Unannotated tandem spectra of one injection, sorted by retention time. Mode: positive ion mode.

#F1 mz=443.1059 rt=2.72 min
53.9981 , 95; 86.0932 , 90; 110.0741 , 80; 118.0856 , 75; 120.9717 , 95; 135.0290 , 132; 136.0619 , 423; 141.1087 , 119; 152.0564 , 999; 153.0687 , 76; 168.0618 , 76; 175.1074 , 90; 201.0904 , 90; 201.1289 , 105; 209.0970 , 92; 216.0880 , 169; 216.1138 , 85; 225.0857 , 93; 232.0880 , 121; 243.1366 , 89; 260.1589 , 86; 273.0466 , 77; 287.0602 , 85; 301.1140 , 80; 310.1211 , 86; 319.0975 , 79; 328.1768 , 85; 332.0753 , 261; 355.2117 , 73; 388.8589 , 103; 413.0728 , 76; 417.8091 , 79; 425.0113 , 89; 425.0523 , 86; 430.2399 , 82; 435.2309 , 98

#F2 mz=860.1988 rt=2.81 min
112.0539 , 155; 126.0684 , 133; 136.0608 , 999; 138.0521 , 166; 152.0574 , 143; 161.0613 , 257; 204.0836 , 257; 204.1230 , 155; 207.0730 , 130; 226.0683 , 138; 273.0865 , 127; 283.1070 , 140; 290.0524 , 161; 305.0527 , 237; 351.7292 , 186; 357.0241 , 133; 364.1506 , 171; 371.1863 , 143; 376.9805 , 145; 387.1054 , 130; 403.0332 , 133; 505.2152 , 153; 536.1186 , 127; 538.1397 , 120; 572.1537 , 117; 610.0333 , 122; 612.6824 , 115; 618.1858 , 163; 627.1040 , 148; 651.0325 , 148; 657.4949 , 138; 662.1312 , 133; 696.0529 , 166; 705.0492 , 163; 734.0443 , 120; 782.5972 , 181

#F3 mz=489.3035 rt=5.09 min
84.0874 , 74; 100.0704 , 79; 120.0783 , 66; 137.0628 , 72; 156.0794 , 78; 159.1161 , 67; 162.0507 , 79; 169.0972 , 65; 183.1203 , 66; 185.1298 , 89; 213.1654 , 90; 227.1457 , 70; 241.1942 , 74; 270.0565 , 80; 281.1873 , 65; 286.1119 , 72; 319.2368 , 93; 327.1629 , 69; 333.1622 , 71; 340.9830 , 65; 346.7258 , 84; 359.7376 , 78; 389.1931 , 75; 395.2568 , 65; 406.9477 , 70; 413.2683 , 137; 414.2721 , 229; 422.9494 , 66; 428.2805 , 74; 456.2733 , 67; 466.1902 , 76; 467.2058 , 71; 470.2890 , 449; 471.2872 , 248; 474.2073 , 71; 489.3022 , 999

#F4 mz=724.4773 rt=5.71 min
103.0551 , 89; 135.0062 , 111; 154.1677 , 80; 184.0709 , 80; 229.1602 , 90; 251.1490 , 80; 265.0038 , 102; 298.9692 , 84; 301.2144 , 80; 303.2290 , 99; 322.0234 , 99; 329.2188 , 90; 336.3113 , 80; 385.0001 , 89; 399.1892 , 84; 406.2819 , 79; 409.1557 , 99; 420.3326 , 90; 427.8770 , 79; 437.1478 , 79; 437.1922 , 999; 438.1924 , 213; 439.1978 , 137; 439.4842 , 101; 457.2669 , 84; 459.4245 , 102; 460.9212 , 124; 496.7571 , 79; 505.2324 , 85; 535.3132 , 107; 544.9129 , 94; 587.3109 , 94; 608.2344 , 94; 612.2689 , 116; 624.2001 , 96; 646.9001 , 101

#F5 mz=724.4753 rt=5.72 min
136.0641 , 74; 174.0889 , 85; 176.0668 , 70; 204.0864 , 60; 222.1615 , 66; 227.0351 , 83; 304.9282 , 68; 307.1886 , 64; 337.9618 , 70; 341.3064 , 66; 360.8586 , 70; 368.2671 , 89; 405.0296 , 77; 409.1767 , 62; 417.1647 , 65; 419.2476 , 74; 425.1316 , 91; 426.9081 , 56; 437.1958 , 999; 438.1949 , 287; 438.2679 , 74; 439.2032 , 101; 467.1955 , 71; 472.3051 , 93; 477.8292 , 64; 522.8642 , 83; 529.2424 , 56; 535.7422 , 97; 538.9031 , 74; 553.2427 , 68; 585.1556 , 75; 606.1619 , 88; 606.8962 , 66; 626.9102 , 59; 651.1503 , 62; 669.0042 , 64

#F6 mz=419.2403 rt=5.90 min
81.0672 , 92; 105.0675 , 110; 118.0836 , 116; 119.0849 , 89; 120.0792 , 112; 121.0921 , 103; 135.0778 , 143; 138.0628 , 101; 173.1115 , 135; 179.0196 , 81; 195.9698 , 101; 198.8998 , 76; 213.0856 , 101; 214.9030 , 90; 226.8699 , 98; 237.2221 , 117; 241.1046 , 67; 250.1796 , 80; 261.1091 , 92; 264.1792 , 70; 279.2337 , 103; 285.9131 , 126; 291.1263 , 72; 297.9767 , 87; 316.1715 , 89; 316.9248 , 83; 317.1868 , 112; 317.7039 , 89; 319.2079 , 119; 346.2924 , 137; 355.2110 , 99; 374.2988 , 74; 379.0130 , 128; 385.3355 , 78; 402.2969 , 92; 419.2393 , 999

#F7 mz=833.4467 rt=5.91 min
96.0879 , 60; 113.1274 , 59; 184.0742 , 410; 283.0226 , 93; 288.1561 , 65; 288.2929 , 92; 301.0487 , 66; 303.2289 , 112; 304.2579 , 70; 317.2151 , 66; 331.7844 , 62; 337.1588 , 97; 338.1644 , 67; 339.1570 , 57; 355.1896 , 64; 357.2530 , 72; 397.3722 , 57; 416.2183 , 62; 420.2550 , 57; 420.9195 , 59; 434.2408 , 66; 437.1931 , 999; 437.2782 , 61; 438.1994 , 308; 438.2722 , 80; 439.1912 , 135; 440.1719 , 72; 453.1699 , 60; 457.1121 , 79; 460.0722 , 56; 498.7216 , 56; 510.2762 , 70; 513.7532 , 59; 551.5170 , 64; 551.8485 , 59; 645.9346 , 67

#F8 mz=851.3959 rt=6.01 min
135.0876 , 67; 184.2274 , 51; 249.1433 , 60; 283.0133 , 53; 299.2650 , 50; 303.2222 , 68; 304.2338 , 54; 306.8641 , 48; 377.1541 , 57; 386.9294 , 52; 396.6991 , 62; 415.2126 , 50; 416.2120 , 71; 423.1780 , 54; 424.1845 , 48; 437.1956 , 999; 438.1988 , 275; 439.2027 , 105; 439.2384 , 77; 446.9038 , 53; 453.2166 , 56; 455.1738 , 54; 477.0421 , 59; 497.8654 , 55; 523.1132 , 60; 541.1193 , 59; 549.1763 , 49; 563.9291 , 61; 577.5041 , 56; 631.6569 , 51; 658.3156 , 51; 662.5996 , 69; 663.2107 , 51; 667.3997 , 52; 794.6826 , 60; 797.5766 , 63

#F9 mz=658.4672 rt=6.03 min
60.0362 , 72; 89.9838 , 55; 124.0344 , 46; 184.0763 , 46; 242.0996 , 46; 244.1577 , 63; 244.2646 , 999; 245.1464 , 53; 245.2663 , 212; 245.3020 , 50; 246.9719 , 53; 252.9289 , 51; 267.0398 , 44; 273.0962 , 45; 277.1814 , 49; 284.0307 , 58; 288.2844 , 45; 296.8694 , 48; 310.2755 , 58; 328.0656 , 47; 339.2536 , 102; 343.0375 , 51; 352.2512 , 46; 354.3057 , 51; 357.0916 , 45; 361.2441 , 63; 373.0462 , 46; 392.2259 , 56; 414.3792 , 70; 438.2035 , 95; 445.8705 , 53; 482.3272 , 49; 487.9050 , 53; 508.3429 , 45; 544.1892 , 47; 622.4134 , 47

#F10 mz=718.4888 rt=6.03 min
122.0796 , 35; 125.0748 , 32; 184.0720 , 61; 256.8992 , 36; 302.9279 , 38; 304.1054 , 33; 304.2839 , 999; 304.3654 , 37; 305.2893 , 162; 306.2859 , 55; 335.2092 , 31; 339.2485 , 41; 387.0114 , 35; 388.8711 , 32; 407.2440 , 35; 431.2652 , 33; 437.1536 , 31; 437.1938 , 150; 438.2048 , 36; 577.5109 , 36; 665.3367 , 34

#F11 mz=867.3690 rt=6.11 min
142.0289 , 95; 164.9226 , 76; 184.0763 , 68; 186.0774 , 94; 195.1387 , 100; 207.9118 , 78; 208.7958 , 88; 253.0395 , 64; 277.1252 , 70; 281.0503 , 87; 284.8923 , 95; 293.2126 , 75; 296.8763 , 66; 313.2729 , 71; 316.2847 , 70; 336.2566 , 78; 346.2444 , 70; 368.9227 , 64; 419.0457 , 64; 432.2383 , 70; 437.1928 , 137; 439.1758 , 87; 448.8977 , 95; 453.1672 , 999; 454.0802 , 64; 454.1716 , 344; 455.1631 , 147; 456.1723 , 131; 456.2515 , 67; 459.0709 , 66; 508.2622 , 75; 543.9296 , 78; 552.3998 , 94; 605.5575 , 80; 615.1003 , 86; 782.8970 , 75

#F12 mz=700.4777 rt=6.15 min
100.0744 , 61; 106.0839 , 71; 119.0850 , 69; 135.0779 , 59; 171.0310 , 72; 268.2616 , 816; 269.2654 , 156; 281.1355 , 91; 284.1985 , 60; 285.1913 , 84; 285.2182 , 69; 286.2737 , 999; 287.0137 , 72; 287.2758 , 234; 288.2896 , 435; 288.3315 , 95; 289.2910 , 72; 303.2189 , 62; 308.1889 , 63; 310.2303 , 60; 316.3204 , 60; 343.1962 , 82; 353.0239 , 61; 389.2610 , 63; 393.3018 , 60; 401.1540 , 59; 417.1805 , 64; 437.1901 , 446; 438.1881 , 92; 460.8107 , 67; 461.1393 , 65; 469.1089 , 59; 528.8440 , 59; 583.1470 , 70; 603.5408 , 119; 605.5593 , 113

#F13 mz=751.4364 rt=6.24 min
107.0874 , 54; 121.1009 , 56; 124.1207 , 68; 147.0402 , 47; 168.0672 , 53; 184.0741 , 55; 204.0896 , 55; 246.1216 , 81; 261.2120 , 55; 264.2924 , 62; 281.1370 , 57; 307.2124 , 48; 311.2532 , 52; 317.3108 , 76; 325.2419 , 52; 325.2705 , 51; 337.2306 , 182; 339.2519 , 55; 363.9229 , 51; 364.6704 , 48; 381.1524 , 53; 386.2688 , 69; 389.2162 , 50; 399.1972 , 50; 409.3126 , 70; 423.0880 , 62; 437.1913 , 999; 438.1939 , 205; 439.2111 , 99; 466.2927 , 57; 471.1040 , 51; 500.1166 , 53; 525.1929 , 73; 551.0692 , 68; 575.0767 , 51; 593.1447 , 50

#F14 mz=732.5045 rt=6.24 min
117.0899 , 102; 135.0801 , 97; 139.0526 , 102; 164.9385 , 113; 184.0732 , 400; 246.2370 , 122; 282.2725 , 134; 293.2161 , 120; 316.2000 , 100; 316.3204 , 575; 317.1657 , 111; 317.3279 , 317; 318.2996 , 999; 318.3598 , 104; 319.1288 , 130; 319.3022 , 215; 321.2000 , 99; 321.2392 , 100; 333.0385 , 109; 335.2514 , 99; 337.2765 , 204; 338.2426 , 122; 359.2146 , 104; 365.2324 , 104; 369.2168 , 100; 382.9474 , 115; 397.0316 , 137; 437.1938 , 298; 438.2141 , 150; 439.2019 , 99; 454.0252 , 99; 475.0860 , 99; 484.1889 , 102; 545.3864 , 102; 581.1179 , 109; 687.2543 , 106

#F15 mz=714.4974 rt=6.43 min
104.1012 , 134; 160.1157 , 103; 199.1693 , 91; 204.0876 , 106; 211.2011 , 99; 237.7861 , 89; 251.2344 , 91; 253.2676 , 101; 265.1335 , 101; 265.2857 , 105; 282.2795 , 999; 282.3435 , 91; 283.2807 , 270; 296.2023 , 91; 299.3409 , 92; 300.2871 , 237; 301.2561 , 91; 301.9362 , 101; 311.1250 , 159; 314.0724 , 96; 316.3197 , 150; 319.2368 , 103; 363.9119 , 91; 395.2240 , 112; 400.2866 , 112; 433.1320 , 125; 437.1940 , 162; 441.2450 , 99; 444.1685 , 98; 453.2467 , 96; 459.2291 , 101; 474.3026 , 98; 485.1083 , 91; 567.0068 , 105; 618.6954 , 110; 622.3497 , 91

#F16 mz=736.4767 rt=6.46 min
135.0085 , 125; 136.0777 , 82; 184.0708 , 230; 184.9917 , 96; 197.0901 , 85; 203.1017 , 134; 204.0944 , 77; 217.1908 , 113; 263.0722 , 74; 264.0855 , 74; 267.2250 , 74; 272.3051 , 74; 273.8325 , 110; 279.1606 , 86; 284.1848 , 77; 284.8923 , 74; 303.6826 , 110; 318.3172 , 82; 319.2222 , 77; 322.2751 , 144; 323.2766 , 78; 326.2675 , 82; 330.2908 , 85; 332.9260 , 75; 381.0669 , 83; 397.0751 , 75; 403.4620 , 86; 407.1878 , 78; 418.3014 , 107; 437.1928 , 999; 438.1959 , 121; 439.1939 , 181; 564.5192 , 102; 676.1425 , 94; 690.2899 , 85; 734.5638 , 90

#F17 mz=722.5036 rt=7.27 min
89.0586 , 69; 117.0921 , 68; 133.0862 , 208; 147.0812 , 64; 165.0972 , 68; 177.1095 , 127; 184.0742 , 999; 184.1022 , 80; 186.0803 , 63; 204.0904 , 101; 242.2854 , 63; 247.2005 , 67; 255.1503 , 65; 256.2371 , 65; 273.2195 , 63; 274.0235 , 64; 279.1542 , 64; 291.2294 , 116; 306.1438 , 81; 319.2295 , 64; 323.1804 , 97; 343.2182 , 94; 365.2060 , 67; 368.1292 , 69; 383.3055 , 73; 384.1077 , 74; 394.2483 , 69; 395.3384 , 70; 421.2354 , 144; 426.3244 , 70; 443.3141 , 66; 454.3304 , 77; 606.5557 , 118; 705.4915 , 89; 719.5609 , 64; 722.5101 , 119

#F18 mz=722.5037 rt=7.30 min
119.1010 , 86; 121.0646 , 103; 125.0704 , 77; 131.0718 , 80; 133.0852 , 181; 133.1166 , 73; 174.0124 , 82; 177.1134 , 105; 184.0724 , 999; 185.0752 , 124; 204.0765 , 83; 211.2066 , 73; 239.1395 , 78; 242.2883 , 73; 247.2072 , 258; 253.1186 , 75; 265.1596 , 71; 266.1699 , 82; 291.2305 , 309; 309.1911 , 113; 320.2458 , 74; 335.2608 , 111; 340.9936 , 73; 353.2143 , 75; 371.2285 , 86; 373.1767 , 88; 379.0943 , 73; 380.2934 , 101; 395.2377 , 92; 453.1656 , 73; 592.5685 , 139; 606.5991 , 99; 623.3235 , 90; 705.4675 , 107; 719.5567 , 103; 722.5110 , 138

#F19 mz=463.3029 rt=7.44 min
86.0970 , 51; 93.0760 , 44; 111.0419 , 68; 119.0164 , 48; 121.0680 , 53; 127.0343 , 46; 129.1377 , 48; 133.0477 , 47; 137.0719 , 50; 156.0803 , 55; 162.1137 , 46; 163.1074 , 59; 165.1140 , 44; 167.0404 , 54; 176.1032 , 55; 177.0118 , 46; 179.1233 , 63; 184.1085 , 45; 194.1126 , 52; 198.1239 , 49; 208.1009 , 51; 221.0719 , 60; 227.7419 , 44; 267.2638 , 51; 270.1475 , 46; 292.2364 , 43; 308.2862 , 46; 322.3229 , 51; 332.2334 , 48; 332.3240 , 44; 357.2303 , 44; 371.3739 , 52; 391.2277 , 54; 402.3366 , 44; 417.3178 , 44; 463.3027 , 999

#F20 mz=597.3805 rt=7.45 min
77.0412 , 40; 99.1220 , 40; 127.0970 , 59; 135.1101 , 38; 136.0770 , 49; 150.0247 , 41; 205.0975 , 40; 208.1152 , 37; 225.1306 , 40; 236.9465 , 40; 242.9632 , 44; 245.0871 , 40; 253.1374 , 62; 261.2214 , 44; 282.6988 , 57; 290.0792 , 39; 297.2427 , 42; 298.1619 , 38; 301.0934 , 43; 301.1408 , 369; 302.1481 , 64; 303.1423 , 67; 315.2089 , 40; 318.0971 , 49; 319.2260 , 854; 320.2240 , 333; 321.1783 , 44; 321.2047 , 83; 323.1852 , 58; 338.3154 , 40; 354.3508 , 49; 358.2116 , 37; 480.2686 , 40; 517.4315 , 37; 595.3813 , 999; 597.3831 , 64

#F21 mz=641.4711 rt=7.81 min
107.0709 , 84; 111.0461 , 62; 119.0359 , 77; 133.0890 , 82; 141.0734 , 59; 144.0568 , 61; 165.1626 , 65; 177.1071 , 64; 179.1393 , 68; 185.0890 , 67; 201.1009 , 59; 207.0890 , 77; 229.0849 , 65; 245.2272 , 87; 252.2632 , 63; 255.1466 , 73; 264.2717 , 203; 279.2405 , 77; 281.2454 , 70; 299.2571 , 144; 305.2468 , 102; 321.2370 , 197; 327.2948 , 73; 333.2431 , 93; 343.2218 , 999; 344.1613 , 70; 344.2239 , 381; 345.2368 , 409; 346.1851 , 68; 346.2412 , 80; 347.2567 , 121; 347.3103 , 73; 351.0247 , 72; 361.3260 , 73; 366.3081 , 69; 397.2097 , 61

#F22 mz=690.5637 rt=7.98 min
152.0695 , 85; 184.0730 , 467; 201.0924 , 73; 204.0858 , 73; 217.1116 , 85; 259.1692 , 212; 260.1670 , 72; 282.2778 , 84; 319.2362 , 76; 321.2393 , 275; 321.2959 , 74; 322.2455 , 134; 334.2110 , 73; 363.2505 , 85; 377.2667 , 105; 377.3120 , 79; 389.2631 , 116; 390.2990 , 87; 391.2439 , 109; 391.2856 , 107; 392.3139 , 999; 392.3831 , 74; 393.2591 , 154; 393.3146 , 334; 394.3123 , 93; 395.1561 , 80; 396.3108 , 79; 407.8337 , 84; 409.2520 , 85; 423.3312 , 74; 549.4870 , 128; 550.5190 , 119; 551.5238 , 173; 552.5321 , 291; 553.5449 , 91; 688.6136 , 119

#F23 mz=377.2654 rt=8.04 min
79.0574 , 260; 95.0735 , 402; 95.1045 , 480; 99.0805 , 474; 119.0880 , 298; 121.1053 , 545; 125.0037 , 279; 136.0800 , 337; 147.1144 , 272; 149.1059 , 357; 163.1278 , 324; 166.0631 , 402; 182.0803 , 999; 183.0852 , 363; 184.0829 , 331; 185.1351 , 324; 193.1142 , 324; 198.1241 , 506; 222.0663 , 337; 223.1161 , 474; 239.0658 , 305; 249.1245 , 363; 259.2015 , 279; 261.2184 , 370; 264.2630 , 285; 269.1065 , 389; 277.1285 , 305; 281.0771 , 298; 292.1279 , 292; 292.2910 , 337; 317.1409 , 260; 321.3282 , 305; 345.3203 , 266; 359.3460 , 578; 375.3596 , 318; 377.2661 , 389

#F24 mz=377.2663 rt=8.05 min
50.9642 , 662; 80.9437 , 536; 86.0970 , 431; 95.0502 , 631; 100.0702 , 547; 137.0975 , 568; 149.1106 , 620; 150.0198 , 747; 150.1172 , 757; 158.1120 , 431; 161.1257 , 736; 173.0174 , 410; 177.1230 , 662; 178.1642 , 652; 182.0843 , 673; 183.0501 , 579; 184.0757 , 999; 185.1403 , 473; 189.0966 , 662; 207.1700 , 683; 209.1126 , 820; 212.9811 , 452; 234.1429 , 484; 245.1338 , 431; 266.1504 , 631; 276.0836 , 505; 276.2752 , 536; 277.1515 , 431; 314.1811 , 694; 317.1230 , 558; 331.2523 , 526; 336.2200 , 610; 359.3518 , 579; 360.3472 , 547; 375.2454 , 442; 375.2911 , 620

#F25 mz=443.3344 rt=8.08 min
84.0801 , 100; 86.0970 , 78; 111.1174 , 90; 125.0971 , 100; 131.0833 , 130; 142.9496 , 98; 145.1038 , 95; 148.0881 , 124; 174.1646 , 78; 186.9951 , 78; 187.0712 , 88; 188.0676 , 90; 189.1596 , 119; 190.0930 , 95; 200.1156 , 80; 233.2162 , 97; 253.2104 , 93; 260.1593 , 90; 261.1284 , 168; 270.1804 , 110; 270.3177 , 83; 285.1877 , 115; 287.2054 , 83; 296.3320 , 105; 309.1805 , 90; 309.2766 , 156; 311.3058 , 90; 316.1222 , 95; 330.0416 , 100; 332.6758 , 97; 345.2760 , 78; 365.2248 , 85; 376.3438 , 75; 380.9312 , 97; 427.2729 , 125; 443.3332 , 999

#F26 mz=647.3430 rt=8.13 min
104.1093 , 104; 105.0709 , 95; 121.1054 , 83; 184.0861 , 102; 252.2690 , 94; 262.2512 , 82; 264.2734 , 284; 265.2489 , 83; 265.2714 , 73; 271.2241 , 77; 282.2860 , 87; 291.1845 , 89; 293.1825 , 170; 309.1740 , 75; 321.2399 , 281; 330.3311 , 84; 333.1660 , 87; 335.2577 , 185; 347.2599 , 241; 348.2661 , 80; 349.2358 , 145; 349.2741 , 82; 367.2605 , 79; 377.2709 , 79; 383.3409 , 89; 389.2442 , 89; 395.2479 , 75; 407.2447 , 83; 417.3309 , 80; 422.3448 , 84; 424.4963 , 79; 513.6279 , 102; 527.3962 , 77; 574.3770 , 76; 600.3224 , 82; 647.3400 , 999

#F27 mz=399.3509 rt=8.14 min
81.0691 , 272; 107.0834 , 260; 119.0925 , 264; 125.1319 , 300; 130.0581 , 236; 132.1050 , 296; 137.1397 , 228; 149.1303 , 232; 150.1370 , 280; 176.1485 , 264; 177.1630 , 356; 183.1742 , 256; 184.0738 , 584; 188.1633 , 232; 195.1891 , 228; 199.1666 , 240; 208.1013 , 256; 219.1848 , 252; 222.0962 , 248; 223.1342 , 232; 237.1796 , 240; 239.1798 , 284; 264.2696 , 652; 281.2507 , 232; 296.2940 , 999; 299.2688 , 256; 312.1205 , 252; 334.3062 , 276; 339.2775 , 224; 345.3171 , 248; 348.7127 , 236; 353.3719 , 224; 380.3918 , 652; 381.3895 , 252; 382.2986 , 268; 383.1308 , 264

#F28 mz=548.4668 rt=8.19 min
95.0831 , 135; 104.1075 , 178; 121.0111 , 118; 127.1463 , 143; 139.0572 , 116; 150.0661 , 130; 168.0542 , 137; 172.1712 , 116; 184.0717 , 314; 219.1745 , 308; 220.1783 , 208; 228.1200 , 120; 231.0778 , 122; 237.1638 , 120; 252.2716 , 145; 258.1239 , 116; 262.1862 , 145; 264.2729 , 188; 266.1536 , 118; 267.1176 , 160; 270.2795 , 999; 270.3178 , 141; 275.1299 , 128; 279.1240 , 118; 279.2336 , 120; 281.1168 , 135; 288.2977 , 122; 305.2130 , 126; 307.2202 , 124; 322.2444 , 120; 333.1616 , 116; 335.3021 , 133; 379.2258 , 137; 455.3049 , 137; 546.4495 , 113; 548.4658 , 817

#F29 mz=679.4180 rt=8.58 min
57.0868 , 98; 135.1154 , 112; 140.0683 , 95; 141.0900 , 83; 144.1072 , 86; 149.0549 , 90; 163.0110 , 87; 163.0390 , 87; 173.1299 , 110; 184.0724 , 706; 185.0782 , 113; 186.0706 , 92; 204.0846 , 92; 235.8342 , 106; 245.2242 , 83; 264.2699 , 101; 313.2729 , 84; 321.2421 , 84; 323.1695 , 115; 343.1370 , 110; 348.2484 , 84; 349.2736 , 113; 350.2521 , 86; 351.2155 , 84; 351.2470 , 103; 353.1995 , 84; 353.2602 , 116; 353.3191 , 112; 364.2757 , 115; 381.2805 , 101; 383.1766 , 87; 429.2886 , 106; 496.4161 , 83; 537.5146 , 129; 677.4031 , 113; 679.4206 , 999

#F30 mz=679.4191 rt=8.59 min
125.0010 , 74; 133.0890 , 59; 140.0631 , 56; 184.0735 , 577; 236.2463 , 47; 240.0993 , 50; 258.2804 , 47; 264.2638 , 104; 265.0359 , 67; 267.1187 , 59; 270.2619 , 52; 271.2267 , 48; 283.2790 , 81; 300.2937 , 58; 305.2467 , 51; 314.3185 , 51; 322.2871 , 50; 323.1848 , 64; 324.1898 , 92; 327.1838 , 47; 349.2726 , 66; 350.2748 , 75; 351.2505 , 137; 366.3117 , 52; 374.3140 , 47; 376.2895 , 62; 396.2949 , 54; 397.2293 , 51; 400.2937 , 54; 400.7990 , 50; 403.3459 , 56; 416.2545 , 50; 529.3156 , 63; 579.2356 , 52; 631.6412 , 54; 679.4179 , 999

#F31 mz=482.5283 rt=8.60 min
83.0877 , 178; 86.0970 , 157; 107.0870 , 132; 109.0691 , 122; 114.0023 , 118; 119.0836 , 130; 124.1228 , 122; 125.1370 , 118; 129.1016 , 246; 139.1041 , 122; 154.8892 , 159; 156.0640 , 114; 163.1505 , 140; 165.1012 , 111; 184.0725 , 118; 195.1219 , 114; 226.2546 , 175; 243.0406 , 157; 254.2823 , 378; 255.2932 , 118; 260.1142 , 111; 264.1952 , 145; 268.2982 , 111; 271.1351 , 116; 282.3182 , 138; 307.2365 , 134; 316.8468 , 149; 338.3775 , 124; 360.3366 , 128; 366.3193 , 118; 395.4525 , 128; 437.3279 , 122; 465.3520 , 229; 465.5275 , 229; 480.5620 , 208; 482.5302 , 999

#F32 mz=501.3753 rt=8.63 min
87.0977 , 92; 96.0684 , 105; 99.0250 , 108; 109.1023 , 117; 112.0832 , 108; 118.0878 , 83; 121.0964 , 94; 132.0978 , 117; 155.0104 , 85; 173.1402 , 144; 183.0877 , 142; 184.0114 , 124; 184.0725 , 298; 186.0800 , 115; 189.1375 , 87; 194.1901 , 89; 215.1832 , 92; 223.1515 , 103; 226.2593 , 90; 229.0817 , 89; 259.1306 , 85; 264.2663 , 121; 265.2171 , 96; 265.2707 , 192; 267.1630 , 87; 298.3037 , 99; 301.1416 , 85; 303.2322 , 87; 319.2610 , 130; 356.3254 , 114; 361.2578 , 126; 369.3539 , 85; 373.1495 , 92; 457.3260 , 94; 478.3014 , 90; 501.3770 , 999

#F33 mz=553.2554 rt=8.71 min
81.0708 , 64; 97.0980 , 87; 119.0843 , 142; 128.1436 , 71; 133.1144 , 90; 157.0915 , 69; 175.1604 , 74; 184.0726 , 84; 194.1156 , 89; 219.1670 , 76; 235.2120 , 71; 251.1492 , 68; 251.1775 , 69; 253.1472 , 93; 264.2718 , 99; 265.1415 , 65; 271.2845 , 72; 274.8171 , 65; 286.3135 , 86; 298.3101 , 123; 340.3151 , 82; 378.4176 , 67; 409.3677 , 86; 419.1833 , 89; 420.2228 , 71; 423.1004 , 68; 439.4011 , 71; 446.4754 , 72; 473.4153 , 73; 493.5549 , 82; 550.6389 , 106; 550.7242 , 89; 551.3821 , 69; 551.5248 , 80; 551.6268 , 116; 553.2576 , 999

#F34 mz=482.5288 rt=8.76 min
97.1020 , 142; 121.0660 , 115; 128.0784 , 125; 132.1004 , 98; 137.1403 , 144; 139.0739 , 117; 142.1523 , 131; 169.0428 , 121; 184.0711 , 271; 202.0862 , 100; 208.1356 , 103; 214.1801 , 109; 215.0898 , 111; 217.1646 , 115; 226.2518 , 267; 230.2486 , 125; 238.1509 , 119; 240.2908 , 119; 254.2843 , 220; 255.2960 , 150; 256.2563 , 100; 256.3001 , 115; 282.3104 , 222; 301.1491 , 107; 315.2571 , 103; 329.0496 , 111; 355.2237 , 109; 355.3324 , 129; 357.3474 , 119; 404.3573 , 144; 451.4263 , 170; 452.4217 , 142; 464.5186 , 127; 465.3353 , 107; 480.5443 , 310; 482.5298 , 999

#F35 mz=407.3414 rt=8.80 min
86.0951 , 46; 93.0721 , 50; 107.0832 , 34; 110.0911 , 32; 121.0723 , 42; 122.9011 , 38; 123.0797 , 40; 124.0409 , 39; 125.0003 , 32; 151.1443 , 30; 152.0719 , 31; 161.1357 , 38; 172.1268 , 28; 179.1073 , 33; 181.1107 , 46; 182.0837 , 81; 184.0696 , 191; 195.0900 , 32; 220.2126 , 29; 240.1517 , 34; 240.2749 , 29; 249.0771 , 28; 264.2679 , 64; 265.2787 , 32; 275.2221 , 39; 305.2536 , 39; 349.3394 , 30; 361.2692 , 28; 362.1954 , 31; 372.3052 , 35; 379.2179 , 34; 380.1979 , 28; 382.3637 , 29; 405.2971 , 36; 405.3885 , 42; 407.3409 , 999

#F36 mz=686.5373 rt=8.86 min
44.9619 , 126; 93.0703 , 149; 111.0776 , 124; 126.0527 , 118; 133.0857 , 227; 138.0567 , 217; 141.1656 , 116; 173.1300 , 120; 177.1124 , 217; 184.0740 , 463; 207.1228 , 189; 229.1422 , 191; 237.2243 , 133; 239.2472 , 149; 265.1638 , 135; 281.1338 , 126; 283.2709 , 135; 285.0166 , 120; 292.2367 , 133; 299.1825 , 122; 299.2878 , 219; 307.1671 , 126; 311.2583 , 128; 325.2741 , 360; 335.2224 , 118; 357.1969 , 147; 365.8177 , 130; 367.2258 , 120; 424.2337 , 122; 424.6924 , 122; 523.4588 , 122; 536.5183 , 166; 549.4892 , 999; 550.4948 , 242; 669.5067 , 158; 686.5338 , 387

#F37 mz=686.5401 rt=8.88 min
85.1132 , 156; 87.0460 , 148; 89.0588 , 141; 99.1202 , 160; 124.9994 , 148; 125.0950 , 143; 125.1195 , 131; 127.1533 , 141; 133.0863 , 365; 135.1157 , 207; 144.0785 , 145; 154.0989 , 158; 161.1159 , 152; 164.0077 , 194; 175.1053 , 133; 177.1140 , 386; 184.0767 , 221; 219.2125 , 131; 221.2256 , 124; 223.0956 , 124; 239.2382 , 122; 257.2852 , 143; 270.0011 , 129; 278.2717 , 131; 292.1045 , 126; 298.2792 , 122; 299.2585 , 152; 299.3032 , 169; 325.2688 , 228; 335.1208 , 126; 347.2961 , 171; 353.2084 , 124; 356.1312 , 126; 359.2063 , 141; 549.4882 , 999; 619.1110 , 139

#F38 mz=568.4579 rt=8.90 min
115.0749 , 346; 132.1035 , 154; 144.0696 , 120; 163.1181 , 107; 167.0282 , 124; 169.0854 , 256; 175.0661 , 120; 181.0981 , 120; 197.0845 , 254; 221.1525 , 113; 239.2079 , 154; 266.3005 , 139; 271.2834 , 109; 282.2761 , 132; 294.2731 , 124; 297.1699 , 188; 298.3112 , 999; 299.3181 , 216; 300.1364 , 117; 300.2913 , 113; 300.3007 , 109; 350.3124 , 135; 355.3219 , 111; 358.3183 , 115; 389.3154 , 132; 421.3765 , 107; 423.3755 , 107; 425.3859 , 213; 426.3911 , 111; 461.3580 , 111; 465.2730 , 111; 469.3928 , 117; 507.2873 , 109; 524.6388 , 124; 566.3870 , 113; 568.4540 , 538

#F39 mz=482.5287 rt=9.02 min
86.0950 , 78; 89.0583 , 84; 97.0978 , 79; 107.0625 , 82; 111.0815 , 109; 120.0812 , 95; 125.0693 , 111; 135.1145 , 84; 140.0633 , 77; 143.9779 , 87; 183.1548 , 73; 184.0739 , 96; 186.0446 , 84; 189.1618 , 92; 195.1745 , 88; 198.1293 , 72; 199.0522 , 183; 207.0296 , 88; 226.2601 , 194; 230.2454 , 100; 252.0914 , 74; 254.2825 , 201; 258.2770 , 124; 270.2878 , 70; 273.2534 , 84; 282.3110 , 161; 286.3027 , 77; 310.9931 , 84; 320.3307 , 87; 325.2699 , 114; 352.3214 , 79; 379.2873 , 78; 424.4621 , 91; 464.5144 , 159; 480.5503 , 74; 482.5297 , 999

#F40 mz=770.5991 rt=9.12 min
105.0708 , 46; 113.1318 , 46; 146.9805 , 113; 161.1334 , 53; 174.0755 , 41; 175.1420 , 46; 184.0719 , 999; 185.0798 , 49; 231.1204 , 44; 234.0611 , 43; 242.1400 , 43; 330.2910 , 49; 337.1980 , 53; 340.3078 , 52; 375.2843 , 86; 406.3382 , 46; 418.3220 , 41; 436.2857 , 49; 441.3325 , 51; 494.5595 , 44; 503.3316 , 41; 560.5133 , 89; 562.5203 , 53; 586.5263 , 44; 588.5014 , 45; 627.5236 , 53; 629.5457 , 108; 631.5613 , 51; 632.5665 , 44; 633.5806 , 52; 638.1434 , 49; 652.4028 , 41; 711.5065 , 65; 711.5219 , 104; 712.5483 , 44; 721.6992 , 49

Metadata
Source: Homo sapiens sputum microbiota with fermented food microbes
Instrument: maXis
This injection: material: cystic fibrosis sputum; treatment: co-culture with fermented food FF10
Title: CF Sputum vs. Food
